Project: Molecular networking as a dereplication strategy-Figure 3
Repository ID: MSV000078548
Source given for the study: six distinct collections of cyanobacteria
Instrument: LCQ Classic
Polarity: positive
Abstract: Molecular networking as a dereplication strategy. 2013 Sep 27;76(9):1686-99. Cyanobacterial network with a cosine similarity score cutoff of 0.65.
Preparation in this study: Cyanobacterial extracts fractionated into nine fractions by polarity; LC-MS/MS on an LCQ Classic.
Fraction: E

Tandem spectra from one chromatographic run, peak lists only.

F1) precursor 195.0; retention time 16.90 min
mz,intensity
88.7,87
129.6,24
132.8,102
137.9,999
138.9,41
150.8,68
176.9,65
195.0,133

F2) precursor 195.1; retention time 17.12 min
mz,intensity
88.7,152
106.7,29
129.7,48
132.8,190
138.0,999
139.0,50
151.0,105
155.8,38
176.7,141
195.0,193

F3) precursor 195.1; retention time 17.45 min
mz,intensity
88.8,93
106.7,42
132.8,199
137.9,999
138.8,53
150.8,61
176.8,60
178.6,26
195.0,254

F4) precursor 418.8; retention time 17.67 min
mz,intensity
268.7,131
287.0,272
344.7,233
356.5,84
362.8,322
375.0,51
384.3,319
386.7,999
400.9,78

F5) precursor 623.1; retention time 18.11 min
mz,intensity
329.3,98
351.0,100
355.1,106
410.9,96
443.1,112
481.0,120
531.1,284
545.1,125
563.2,999
623.3,383

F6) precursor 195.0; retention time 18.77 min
mz,intensity
88.8,87
106.4,23
132.9,301
137.9,999
138.9,30
148.0,20
176.0,23
176.8,26
195.0,100

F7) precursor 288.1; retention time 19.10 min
mz,intensity
87.8,79
117.0,594
131.0,277
172.8,999
173.8,27
174.8,45
183.9,21
217.7,23
288.1,374

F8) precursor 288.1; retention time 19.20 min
mz,intensity
87.8,65
117.0,677
131.0,290
172.8,999
173.9,48
174.9,62
184.1,25
217.9,24
288.1,365

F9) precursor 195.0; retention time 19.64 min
mz,intensity
88.1,38
88.9,113
129.6,61
132.7,312
137.9,999
139.0,67
150.6,53
159.2,41
176.7,129
194.9,241

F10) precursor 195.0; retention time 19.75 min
mz,intensity
88.8,101
106.6,37
112.0,65
129.2,52
132.7,340
137.9,999
152.8,33
176.5,89
178.4,36
195.0,115

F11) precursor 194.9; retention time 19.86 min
mz,intensity
88.8,76
106.7,34
129.4,70
131.6,24
132.7,354
137.9,999
151.0,79
176.7,270
178.5,24
195.0,179

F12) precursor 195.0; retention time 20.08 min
mz,intensity
87.6,47
88.8,256
129.2,300
132.9,251
137.9,999
139.0,70
151.6,76
176.8,134
180.9,65
194.9,188
